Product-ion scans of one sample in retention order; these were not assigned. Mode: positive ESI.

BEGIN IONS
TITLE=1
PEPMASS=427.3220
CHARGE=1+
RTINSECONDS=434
55.055 10
57.071 23
67.055 7
69.071 100
70.074 5
71.086 6
81.071 17
83.086 33
93.070 9
95.086 23
97.102 7
105.070 6
107.086 16
109.102 16
119.086 9
121.101 13
123.117 6
131.086 5
133.102 9
135.117 18
137.133 8
145.101 9
147.117 11
149.133 8
159.117 7
161.133 6
171.117 5
173.096 5
183.117 4
185.133 5
243.174 5
267.175 6
273.222 12
381.316 66
382.319 14
427.320 34
END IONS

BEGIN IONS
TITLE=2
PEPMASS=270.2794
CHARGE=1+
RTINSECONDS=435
57.071 83
58.074 3
63.920 2
63.923 5
69.071 3
71.086 96
72.089 4
158.154 100
159.158 7
270.279 95
END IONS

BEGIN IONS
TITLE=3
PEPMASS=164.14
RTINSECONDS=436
72.938 19
90.948 9
99.948 2
107.086 2
113.964 75
114.965 2
131.974 22
140.984 2
154.990 2
164.143 100
END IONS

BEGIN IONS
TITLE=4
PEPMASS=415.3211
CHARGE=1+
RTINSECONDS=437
57.071 25
63.983 35
69.070 33
71.086 19
81.070 66
83.086 27
93.070 36
95.086 100
97.102 21
99.081 19
105.070 25
107.086 58
109.101 59
119.086 58
121.101 62
123.117 31
133.101 46
135.117 92
145.101 28
147.117 50
149.132 63
159.117 54
161.132 65
163.111 24
163.148 60
173.132 67
175.148 47
177.127 76
187.148 36
189.164 47
191.143 53
195.138 50
201.163 41
205.159 32
209.154 21
355.298 18
END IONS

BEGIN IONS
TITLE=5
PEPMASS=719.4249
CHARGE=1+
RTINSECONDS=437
94.027 2
163.048 1
301.177 1
344.221 1
370.199 8
371.204 1
441.236 20
442.239 3
663.366 1
719.424 100
END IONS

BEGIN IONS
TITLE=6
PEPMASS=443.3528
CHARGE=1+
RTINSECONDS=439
57.071 10
63.944 12
69.071 16
71.086 11
81.070 21
83.086 11
85.102 8
95.086 25
97.102 8
107.086 15
109.101 20
119.086 9
121.101 15
123.117 10
133.101 22
135.117 13
137.133 6
145.101 9
147.117 12
149.132 10
161.132 7
173.096 6
175.149 6
183.117 9
191.179 6
201.127 8
201.163 6
211.148 6
239.179 9
267.174 6
285.185 9
365.320 7
379.337 7
407.332 15
425.341 10
443.348 100
END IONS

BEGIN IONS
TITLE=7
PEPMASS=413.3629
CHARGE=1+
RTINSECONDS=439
55.055 48
57.034 31
57.071 86
60.045 7
67.055 24
69.071 100
71.050 5
71.086 61
79.055 7
81.070 46
83.050 5
83.086 85
84.089 3
85.065 4
85.102 32
93.070 18
95.086 52
97.065 15
97.102 67
107.086 20
109.102 27
111.081 12
111.117 19
121.101 26
123.117 12
125.096 12
125.133 3
135.117 23
137.132 4
139.112 8
149.132 14
153.127 6
163.148 7
177.163 5
191.180 3
396.420 4
END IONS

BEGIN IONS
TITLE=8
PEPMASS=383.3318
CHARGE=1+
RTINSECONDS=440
55.055 4
57.071 9
67.055 9
69.071 9
81.070 62
83.086 6
93.070 9
95.086 75
96.089 4
97.102 5
105.070 6
107.086 13
109.101 31
119.086 8
121.101 12
123.117 25
131.086 4
133.101 10
135.117 12
137.133 100
138.136 6
145.101 8
147.117 8
149.132 12
151.148 4
159.117 8
161.133 9
163.148 6
173.132 4
175.148 6
187.148 7
189.163 5
191.180 4
201.164 4
215.179 7
365.322 4
END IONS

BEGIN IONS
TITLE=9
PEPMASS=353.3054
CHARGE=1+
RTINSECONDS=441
55.055 34
57.034 4
57.071 73
63.979 8
67.055 57
69.071 72
71.050 5
71.086 56
79.055 16
81.070 88
82.074 4
83.050 4
83.086 69
85.065 6
85.102 32
93.070 33
95.086 100
96.089 5
97.065 22
97.102 48
99.081 4
107.086 37
109.102 47
111.081 15
111.117 13
115.076 4
121.101 48
123.117 19
125.096 12
135.117 41
137.133 4
139.112 12
149.133 23
153.127 6
163.148 10
177.163 5
END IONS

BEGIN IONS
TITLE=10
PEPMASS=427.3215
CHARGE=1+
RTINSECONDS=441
57.071 9
69.071 24
81.070 16
83.086 12
95.086 22
107.086 15
109.101 21
119.086 8
121.102 13
123.117 8
133.101 9
135.117 14
137.132 7
147.117 9
149.133 11
159.117 7
161.096 16
161.133 7
175.112 14
187.112 9
189.005 8
191.180 11
201.127 6
217.159 6
231.174 10
243.174 21
289.179 11
311.238 10
325.253 13
339.269 18
340.276 74
341.279 12
381.316 100
382.319 19
409.309 16
427.320 41
END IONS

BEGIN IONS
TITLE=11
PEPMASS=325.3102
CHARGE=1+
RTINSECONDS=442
55.055 33
57.034 10
57.071 100
67.055 27
69.071 92
71.086 77
79.055 11
81.070 63
83.050 11
83.086 82
85.065 5
85.102 41
93.070 30
95.086 74
97.065 23
97.102 61
107.086 34
109.101 44
111.081 20
111.117 16
115.076 6
119.086 5
121.101 41
123.117 19
125.096 16
135.117 47
137.132 5
138.128 5
139.112 14
149.133 25
153.127 12
163.148 19
177.164 5
223.145 20
293.187 10
295.203 6
END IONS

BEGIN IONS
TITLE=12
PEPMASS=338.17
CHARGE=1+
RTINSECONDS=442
131.000 15
140.985 10
143.000 17
153.021 11
155.000 12
157.016 21
159.011 10
165.021 12
167.037 16
169.016 22
169.032 9
170.995 22
171.011 11
171.032 15
172.990 9
174.990 52
176.985 26
179.036 8
181.052 9
182.996 9
183.032 14
185.011 33
187.006 20
189.006 100
190.009 13
191.001 47
199.026 16
201.006 13
201.022 8
203.021 25
205.016 13
211.026 11
215.021 7
225.042 16
227.038 9
239.058 9
END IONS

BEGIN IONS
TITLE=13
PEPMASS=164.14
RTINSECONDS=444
72.938 22
81.070 2
90.948 9
99.948 2
107.086 3
113.964 82
114.966 2
131.974 25
133.954 2
140.985 2
154.990 2
164.143 100
END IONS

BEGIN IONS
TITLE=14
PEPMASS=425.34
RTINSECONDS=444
55.055 16
57.071 34
69.071 46
71.086 26
81.070 57
83.086 22
85.102 20
93.070 26
95.086 100
97.102 19
105.070 24
107.086 44
109.102 68
119.086 28
121.101 43
123.117 42
133.101 40
135.117 45
137.133 45
145.101 26
147.117 37
149.133 33
157.101 16
159.117 29
161.132 30
163.148 21
173.132 20
175.149 19
183.117 15
185.133 20
189.164 21
191.180 36
199.148 24
201.164 17
203.179 16
239.180 18
END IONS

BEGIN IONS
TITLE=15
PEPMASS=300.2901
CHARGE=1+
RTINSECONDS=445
55.055 39
57.071 64
62.061 4
63.908 9
63.911 27
67.055 13
69.071 100
71.086 44
72.045 4
81.070 33
83.050 3
83.086 85
85.102 20
86.061 12
93.070 14
95.086 31
97.065 11
97.102 76
100.076 15
104.071 3
107.086 17
109.102 16
111.081 11
111.117 25
114.092 15
121.101 22
123.117 9
125.097 7
133.101 3
135.117 18
149.132 5
163.148 3
173.133 4
199.150 3
282.282 3
300.290 10
END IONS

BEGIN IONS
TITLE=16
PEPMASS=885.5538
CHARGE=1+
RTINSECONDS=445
69.071 4
83.086 2
473.200 5
474.205 5
475.213 5
519.242 13
520.246 3
533.217 3
534.226 2
545.220 5
546.226 4
547.236 100
548.240 23
561.245 2
579.263 12
580.269 2
605.242 2
606.249 8
607.257 17
608.261 3
END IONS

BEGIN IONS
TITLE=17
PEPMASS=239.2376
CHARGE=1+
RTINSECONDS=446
53.003 3
55.055 19
57.071 100
58.074 4
67.055 31
68.058 2
69.071 23
70.074 2
71.086 62
72.090 2
81.071 42
82.074 4
83.086 28
84.090 3
85.066 3
85.102 27
89.060 7
93.071 2
95.086 64
96.089 5
97.102 12
109.102 24
110.105 3
123.117 4
END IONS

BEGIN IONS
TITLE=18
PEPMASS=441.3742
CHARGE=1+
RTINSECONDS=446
55.055 7
57.071 12
67.055 11
69.071 21
81.070 68
83.086 13
93.070 14
95.086 100
96.089 5
97.102 9
105.070 7
107.086 27
109.102 44
119.086 15
121.101 30
123.117 37
133.102 16
135.117 29
137.133 83
138.136 6
145.101 10
147.117 20
149.133 19
159.117 12
161.133 21
163.148 13
173.132 12
175.148 13
187.148 12
189.164 12
191.180 12
201.164 12
203.180 8
215.179 14
217.195 8
229.195 6
END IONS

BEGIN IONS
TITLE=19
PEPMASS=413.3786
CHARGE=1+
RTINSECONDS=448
55.055 17
57.071 34
67.055 19
69.071 53
71.086 30
81.070 89
83.086 33
85.102 20
93.070 23
95.086 100
97.102 37
105.070 33
107.086 42
109.102 65
111.117 20
119.086 27
121.101 38
123.117 37
133.101 34
135.117 38
137.133 30
145.101 24
147.117 41
149.133 30
159.117 71
161.132 43
163.148 21
173.133 32
175.148 18
179.143 14
187.148 19
201.164 16
213.164 23
255.211 17
395.367 34
413.378 17
END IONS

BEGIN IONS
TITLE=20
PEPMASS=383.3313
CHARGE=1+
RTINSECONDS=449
57.071 14
67.055 14
69.070 21
81.070 79
83.086 15
93.070 19
95.086 100
97.102 13
105.070 19
107.086 39
109.101 55
119.086 34
121.101 39
123.117 41
133.101 34
135.117 39
137.132 79
145.101 16
147.117 35
149.132 46
159.117 19
161.133 26
163.148 28
173.132 12
175.148 25
177.163 15
187.148 12
189.164 15
191.179 16
201.164 11
203.143 16
203.179 11
213.163 10
215.180 15
365.320 15
383.331 13
END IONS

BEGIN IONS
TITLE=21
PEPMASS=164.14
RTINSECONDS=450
63.900 2
72.938 21
90.948 8
99.949 2
107.086 3
113.964 73
114.966 2
115.943 2
131.974 22
133.954 2
154.990 2
164.143 100
END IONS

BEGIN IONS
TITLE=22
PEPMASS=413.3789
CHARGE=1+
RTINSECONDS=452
55.055 19
57.071 34
63.914 37
67.055 19
69.071 69
71.086 32
81.070 78
83.086 44
85.102 17
93.070 27
95.086 100
97.102 30
105.070 26
107.086 43
109.102 58
119.086 21
121.102 39
123.117 30
131.086 14
133.101 29
135.117 35
137.132 25
145.101 20
147.117 40
149.133 29
159.117 38
161.132 31
163.148 18
173.132 24
175.148 17
187.148 16
189.165 15
201.165 15
213.165 15
245.031 17
395.367 17
END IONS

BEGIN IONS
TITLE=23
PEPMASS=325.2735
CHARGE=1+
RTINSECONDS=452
55.055 22
57.071 34
67.055 19
69.070 61
71.086 20
79.055 8
81.070 53
83.086 38
85.101 11
93.070 27
95.086 62
97.101 28
107.086 42
109.101 38
111.044 100
119.086 9
121.101 45
123.117 16
125.060 8
131.000 12
135.081 8
135.117 25
137.132 11
145.101 13
149.096 10
149.133 15
159.117 13
163.148 8
170.995 8
173.132 8
174.990 16
185.011 16
187.148 12
189.005 28
203.021 9
223.145 17
END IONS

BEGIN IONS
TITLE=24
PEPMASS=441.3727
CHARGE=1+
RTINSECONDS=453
57.071 21
64.025 17
67.055 15
69.071 29
81.070 54
83.086 19
93.070 23
95.086 100
97.101 13
99.081 13
105.070 17
107.086 44
109.102 72
111.044 16
119.086 35
121.101 56
123.117 33
133.101 32
135.117 47
137.133 41
145.101 14
147.117 31
149.132 34
159.117 16
161.132 40
163.148 32
173.133 14
175.148 20
187.148 16
189.164 23
191.180 22
201.164 14
203.179 20
217.195 14
219.174 19
423.316 14
END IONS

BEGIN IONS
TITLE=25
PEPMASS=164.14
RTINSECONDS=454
72.938 19
90.948 8
99.948 2
107.086 2
113.964 75
115.943 2
131.974 22
133.954 2
154.990 2
164.143 100
END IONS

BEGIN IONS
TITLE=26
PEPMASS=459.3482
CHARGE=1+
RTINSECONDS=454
55.055 20
57.071 19
69.071 54
81.071 61
83.086 45
93.071 25
95.086 100
96.089 18
97.102 20
105.070 26
107.086 60
109.102 71
111.117 16
119.086 54
121.102 82
123.117 49
133.101 88
135.117 60
137.133 27
145.101 22
147.117 38
149.132 37
159.117 26
161.096 25
161.133 67
163.148 39
173.133 21
175.149 55
179.107 16
189.164 29
191.180 39
203.143 42
203.179 24
219.175 33
221.155 32
459.352 33
END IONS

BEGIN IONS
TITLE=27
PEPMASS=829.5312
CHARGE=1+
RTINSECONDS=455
197.115 4
325.164 5
353.231 3
481.278 100
482.282 17
499.290 4
655.404 45
656.408 12
829.533 5
END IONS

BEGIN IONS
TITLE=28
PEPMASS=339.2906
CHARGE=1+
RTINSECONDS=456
55.055 37
57.034 99
57.071 100
67.055 26
69.071 93
71.086 73
81.071 52
83.050 13
83.086 64
85.066 24
85.102 39
93.070 31
95.086 59
97.065 28
97.102 55
107.086 43
109.065 26
109.102 39
111.045 14
111.081 22
111.117 17
117.055 16
121.102 41
123.081 26
123.117 18
125.096 32
129.055 17
135.117 32
139.076 13
139.112 15
141.091 13
149.133 20
157.086 12
167.107 14
171.102 24
185.118 17
END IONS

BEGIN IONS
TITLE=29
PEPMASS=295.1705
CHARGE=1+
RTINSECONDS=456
57.071 28
67.055 27
69.034 29
69.071 42
81.071 30
83.086 33
95.086 36
105.071 25
143.086 26
155.086 36
157.102 26
169.102 36
181.102 34
183.117 54
185.133 35
193.102 33
197.097 49
197.133 59
207.118 63
209.097 45
210.105 39
211.112 64
223.113 27
224.120 30
225.093 32
225.128 80
237.128 31
239.180 42
247.113 34
249.165 34
252.152 33
253.124 28
262.136 36
267.175 65
277.159 44
295.170 100
END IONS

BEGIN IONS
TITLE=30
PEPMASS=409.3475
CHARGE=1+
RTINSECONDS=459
55.055 20
57.071 19
67.055 6
69.071 41
71.086 11
81.071 93
83.086 91
85.065 9
93.070 11
95.086 31
97.102 15
105.070 8
107.050 15
107.086 16
109.102 29
119.086 11
121.102 18
123.117 11
133.101 12
135.117 17
137.133 10
145.101 11
147.117 13
149.133 11
157.101 9
159.117 10
161.133 13
163.149 7
173.133 7
175.148 8
185.132 6
187.149 9
189.164 10
191.180 9
201.164 7
409.347 100
END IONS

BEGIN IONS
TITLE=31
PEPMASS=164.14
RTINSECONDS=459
72.938 15
81.070 1
90.948 7
99.948 1
107.086 2
113.964 58
114.965 1
115.943 1
121.101 1
131.974 18
133.954 1
140.985 2
154.990 1
164.144 100
END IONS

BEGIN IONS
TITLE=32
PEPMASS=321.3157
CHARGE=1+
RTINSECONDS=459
55.055 39
57.034 5
57.071 45
67.055 37
69.071 100
71.050 5
71.086 26
79.055 11
81.070 71
83.086 86
84.090 4
85.065 7
85.102 14
93.070 19
95.086 82
97.065 9
97.102 69
99.081 5
107.086 21
109.102 51
111.081 6
111.117 28
121.101 35
123.117 23
125.096 4
125.133 5
135.117 31
137.133 9
149.133 21
151.148 4
163.148 9
177.164 5
191.180 5
205.196 5
303.306 9
321.316 10
END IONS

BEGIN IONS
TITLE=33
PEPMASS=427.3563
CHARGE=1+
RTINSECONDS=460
55.055 28
57.071 45
63.918 20
67.055 16
69.071 82
71.086 36
81.071 100
83.086 75
85.102 21
93.071 23
95.086 72
97.102 41
105.070 16
107.086 37
109.102 75
111.117 13
119.086 21
121.102 34
123.117 28
133.102 29
135.117 32
137.133 15
145.101 19
147.117 19
149.133 23
159.117 18
161.133 29
163.149 19
173.097 56
175.148 18
177.164 13
187.149 17
189.164 15
269.191 38
409.348 22
427.359 41
END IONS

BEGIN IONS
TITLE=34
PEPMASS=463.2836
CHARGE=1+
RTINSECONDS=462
57.071 2
64.066 4
64.070 3
69.070 2
81.071 4
83.086 2
95.086 5
109.101 2
131.047 6
355.225 86
356.229 14
463.281 100
END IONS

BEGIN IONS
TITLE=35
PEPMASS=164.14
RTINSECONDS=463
72.938 23
90.948 9
99.949 2
113.964 83
114.965 2
115.943 2
131.975 24
133.954 2
164.144 100
END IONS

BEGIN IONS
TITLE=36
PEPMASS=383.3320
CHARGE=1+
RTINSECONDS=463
55.055 15
57.071 15
67.055 21
69.071 35
71.086 11
81.070 48
83.086 25
93.070 28
95.086 100
97.102 28
105.070 22
107.086 45
109.102 80
111.117 9
119.086 26
121.101 66
123.117 41
133.101 23
135.117 50
137.133 16
145.101 10
147.117 35
149.133 62
159.117 25
161.133 44
163.148 30
173.132 17
175.148 20
177.128 9
177.164 15
189.164 10
191.179 30
203.180 16
205.195 24
365.320 9
383.332 23
END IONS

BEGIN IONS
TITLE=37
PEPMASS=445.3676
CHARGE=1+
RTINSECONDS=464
55.055 16
57.071 41
67.055 14
69.070 60
71.086 32
81.070 60
83.086 36
85.102 24
93.070 24
95.086 81
97.101 30
105.070 13
107.086 44
109.101 59
111.117 15
119.086 12
121.101 33
123.117 28
133.101 18
135.117 29
137.133 12
145.101 26
147.117 23
159.117 18
161.096 12
163.149 13
165.091 29
173.096 44
175.112 64
191.107 100
192.111 12
247.242 15
251.179 17
287.201 57
409.347 37
427.357 21
END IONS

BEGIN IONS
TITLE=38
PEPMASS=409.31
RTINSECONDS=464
57.071 26
64.066 15
67.055 15
69.070 100
81.070 44
83.086 41
93.070 14
95.086 64
97.102 13
105.070 12
107.086 25
109.101 47
119.086 16
121.101 30
123.117 23
133.101 16
135.117 28
137.132 19
145.101 14
147.117 22
149.132 17
159.117 13
161.132 20
163.148 12
173.096 27
173.132 10
175.148 13
187.148 13
189.164 12
191.106 16
191.179 16
201.163 12
203.179 12
267.174 34
284.177 38
285.182 10
END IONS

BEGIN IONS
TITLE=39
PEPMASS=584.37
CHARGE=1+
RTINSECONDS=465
57.071 2
64.061 3
69.070 2
81.070 3
83.086 2
89.060 4
95.086 2
97.102 3
109.101 2
125.097 3
213.127 2
263.142 2
271.169 17
272.173 5
281.151 3
293.151 100
294.155 32
311.162 7
312.166 3
319.130 8
320.134 3
337.142 5
355.152 72
356.155 27
357.164 4
END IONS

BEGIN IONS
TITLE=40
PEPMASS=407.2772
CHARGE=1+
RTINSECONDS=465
57.071 19
63.916 37
67.055 13
69.071 46
71.086 12
81.071 55
83.086 22
89.060 11
93.070 15
95.086 65
97.102 13
105.070 13
107.086 32
109.102 51
119.086 22
121.102 34
123.117 24
133.102 25
135.117 23
137.133 27
145.101 12
147.117 28
149.132 21
159.117 19
161.132 28
163.148 15
173.133 15
175.148 12
179.068 37
187.149 16
189.165 19
201.164 16
203.180 14
215.179 13
229.195 12
407.279 100
END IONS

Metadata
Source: Euphorbiaceae
Instrument: Q-Exactive Plus
Study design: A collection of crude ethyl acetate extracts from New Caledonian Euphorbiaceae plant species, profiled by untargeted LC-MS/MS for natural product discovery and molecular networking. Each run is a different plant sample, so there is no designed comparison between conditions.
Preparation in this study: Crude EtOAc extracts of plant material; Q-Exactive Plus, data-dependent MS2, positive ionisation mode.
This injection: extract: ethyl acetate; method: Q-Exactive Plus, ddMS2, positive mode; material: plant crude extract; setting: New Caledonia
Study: New Caledonian Euphorbiaceae part1
Tags: euphorbiaceae, new-caledonia
